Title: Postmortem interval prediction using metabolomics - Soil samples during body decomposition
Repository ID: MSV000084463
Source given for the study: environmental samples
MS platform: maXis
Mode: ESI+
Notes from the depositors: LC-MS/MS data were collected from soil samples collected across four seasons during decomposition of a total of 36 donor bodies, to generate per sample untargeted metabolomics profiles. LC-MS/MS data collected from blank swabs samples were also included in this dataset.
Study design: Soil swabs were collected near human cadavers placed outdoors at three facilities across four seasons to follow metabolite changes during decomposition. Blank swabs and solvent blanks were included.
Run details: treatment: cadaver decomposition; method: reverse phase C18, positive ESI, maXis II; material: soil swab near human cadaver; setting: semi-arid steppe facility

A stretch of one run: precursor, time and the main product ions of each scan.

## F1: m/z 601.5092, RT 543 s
601.516:100 319.217:20 315.231:18 169.123:16 599.460:15 313.252:11 321.224:11 179.181:11 365.140:11 598.466:11 489.391:10 233.155:9 155.110:9 351.271:9 475.405:9 263.247:9 321.242:9 296.216:8 269.234:8 580.529:8 476.359:8 525.457:8 95.086:8 333.202:8 252.200:7 320.235:7 423.336:7 161.105:7

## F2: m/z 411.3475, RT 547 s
409.350:100 95.013:74 135.080:74 213.131:71 301.084:67 95.089:63 126.038:63 202.112:57 209.130:55 271.245:52 195.213:51 273.225:51 393.405:51 159.118:46 268.279:46 270.241:46 266.190:44 382.336:44 409.294:43 395.369:42 97.101:41 390.784:40 408.323:40 409.257:37 334.217:27 252.318:20 231.172:17

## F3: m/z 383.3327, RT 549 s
97.103:100 163.123:87 147.096:84 95.078:82 247.235:76 184.224:74 217.143:68 161.098:64 163.108:64 381.320:62 157.103:59 381.097:58 312.302:57 97.057:55 190.133:53 365.315:53 159.116:51 340.354:46 149.139:45 189.999:18

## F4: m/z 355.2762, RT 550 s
355.280:100 353.275:28 85.067:21 353.116:20 159.116:14 223.150:11

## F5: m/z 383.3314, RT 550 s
383.330:100 247.222:11 381.357:9 159.066:6 159.117:5 97.095:5 248.241:5 163.156:4 176.112:4 273.272:4 121.094:4 294.192:4 231.166:4 161.088:4 217.110:4 157.054:4 259.215:4 197.128:4 380.359:4 367.374:4 179.185:3 175.102:3 177.121:3 227.137:3 314.324:3 132.050:3 162.091:3 241.193:3

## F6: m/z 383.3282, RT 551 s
383.329:100 247.235:22 381.131:12 105.068:8 257.231:7 186.162:7 266.251:7 127.134:7 215.107:7 227.167:7 162.127:6 221.170:6 271.239:6 193.121:6 241.163:6 141.126:5 163.147:5 164.107:5 381.283:5 303.279:4 157.088:4 211.152:4 346.283:4 125.082:4 171.122:3 269.283:3 338.303:3 275.262:3

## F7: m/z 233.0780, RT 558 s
233.077:100 135.091:12 124.091:9

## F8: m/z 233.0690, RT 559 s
233.076:100 233.233:22 233.206:5

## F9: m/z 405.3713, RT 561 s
405.371:100 195.143:23 163.079:21 167.103:15 277.146:14 153.093:13 95.088:13 337.107:11 139.150:10 255.095:7 321.281:7 263.267:6 318.303:5 363.324:4 223.172:4 281.115:4

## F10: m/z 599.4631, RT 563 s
599.459:100 317.208:27 299.260:13 447.294:12 365.132:9 101.096:8 409.242:8 583.414:7 337.205:7 579.435:7 195.091:7 233.157:7 255.153:7 283.222:7 404.346:7 317.115:6 216.133:6 177.155:6 241.204:6 234.171:6 307.266:6 191.168:6 266.284:6 225.117:5 275.281:5 175.138:5 545.364:5 281.238:5

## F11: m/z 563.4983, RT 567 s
563.506:100 295.269:10 97.099:9 245.236:8 177.161:7 97.064:7 281.219:7 95.084:7 267.228:7 323.261:6 263.241:6 127.080:6 311.311:6 119.081:6 135.118:6 153.126:6 133.101:6 175.145:6 486.229:5 561.480:5 137.099:5 153.164:5 323.290:5 309.237:5 82.074:5 109.084:5 208.171:4 151.089:4

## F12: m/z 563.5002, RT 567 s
563.505:100 135.113:6 265.254:5 95.087:5 263.248:4 336.223:4 281.205:4 93.069:4 305.229:4 245.200:4 251.162:3 182.161:3 267.235:3 277.206:3 307.259:3 337.286:3 137.086:3 161.135:3 282.207:3 97.103:3 141.123:3 443.339:3 560.538:3 137.097:3 94.076:2 107.068:2 311.237:2 323.294:2

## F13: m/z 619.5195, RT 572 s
601.516:100 617.513:44 602.524:37 323.291:36 617.483:35 603.523:14 175.134:13 602.458:13 527.482:13 157.124:12 227.200:12 227.172:11 337.249:11 233.158:10 337.269:10 419.318:10 213.143:9 307.218:9 389.264:9 447.288:9 204.153:8 279.230:8 601.395:8 389.217:8 170.062:7 335.251:7 216.165:7 353.317:7

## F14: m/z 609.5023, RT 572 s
591.501:100 313.267:61 353.273:58 592.487:46 351.251:43 279.219:39 183.133:31 251.234:30 352.244:28 297.273:27 591.456:27 117.089:22 314.254:19 609.503:18 184.139:17 169.126:14 181.126:14 195.097:13 293.195:13 155.142:13 407.301:12 109.103:12 315.277:12 243.198:12 349.267:11 261.209:11 196.164:10 173.109:10

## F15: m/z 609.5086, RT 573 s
591.487:100 313.271:71 353.256:39 175.133:37 592.502:35 354.270:34 251.233:30 291.216:23 607.408:21 351.260:21 609.507:21 183.133:17 99.078:16 297.261:16 323.283:15 280.237:14 313.227:14 166.139:14 593.494:14 279.224:14 123.118:13 298.283:13 314.273:13 135.108:12 339.250:12 101.094:12 173.103:11 591.642:11

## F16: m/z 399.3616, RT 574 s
399.363:100 234.181:12 97.061:12 381.350:11 125.141:11 177.103:10 109.041:9 107.090:9 327.299:9 355.192:8 261.018:8 111.111:8 397.392:7 135.117:6 325.341:6 163.147:5 199.075:5 201.162:5 364.280:4 177.156:3

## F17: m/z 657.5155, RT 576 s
375.254:100 337.277:72 655.477:55 339.271:52 255.113:49 229.132:41 201.124:37 340.138:37 309.268:36 101.098:34 160.126:32 233.177:31 319.226:31 339.105:31 111.115:29 317.213:29 655.552:29 654.957:29 173.155:28 412.376:28 643.413:28 213.157:27 289.224:27 341.314:27 365.285:27 320.218:26 375.222:26 228.233:26

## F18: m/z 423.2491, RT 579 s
180.985:100 349.175:44 293.107:33 367.197:33 296.250:30 106.984:26 255.035:26 145.103:23 177.166:23 311.128:19 368.146:19 265.280:18 162.976:18 367.159:17 198.999:16 111.105:16 237.065:16 312.133:16 227.206:15 161.064:14 365.143:13 367.391:5

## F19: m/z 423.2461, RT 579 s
180.991:100 162.975:48 349.190:39 293.115:37 180.970:33 367.187:31 421.363:24 137.135:23 237.113:23 237.056:22 153.160:20 163.076:20 200.012:20 368.203:19 169.198:19 198.992:19 311.066:19 366.740:18 365.112:17 421.327:16 182.973:15 313.276:15 112.044:12 152.994:12 269.220:11 338.097:9 115.030:4 349.432:4

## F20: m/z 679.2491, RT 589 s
365.138:100 337.103:63 338.110:19 366.140:19 337.011:6 365.069:5 677.598:4 367.135:4

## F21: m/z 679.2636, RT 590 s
365.142:100 337.104:47 366.138:26 677.481:4 367.145:4

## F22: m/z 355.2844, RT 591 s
355.280:100 353.758:4 353.270:2

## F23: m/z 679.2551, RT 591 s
365.136:100 337.102:49 366.134:22 338.103:11 367.137:4

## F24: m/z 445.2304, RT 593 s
445.237:100 443.340:44 179.050:15 223.128:15 117.077:14 179.074:13 389.046:13 265.134:13 389.097:13 315.074:11 315.093:11 225.106:10 443.253:10 327.117:9 209.079:8 443.295:8 425.360:7 279.098:6 343.165:6 443.228:6 333.065:6 442.849:5 389.145:5

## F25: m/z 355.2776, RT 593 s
355.277:100 353.227:14 229.192:12 189.092:10 235.111:10 219.220:6 353.261:4

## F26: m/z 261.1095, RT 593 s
261.109:100 179.095:2 218.125:1 135.120:1 183.139:1

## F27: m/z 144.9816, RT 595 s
121.966:100 144.979:92 103.942:7 103.958:7 121.907:6 122.969:5

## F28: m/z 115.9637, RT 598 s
115.966:100 92.942:18 88.928:17 95.953:17
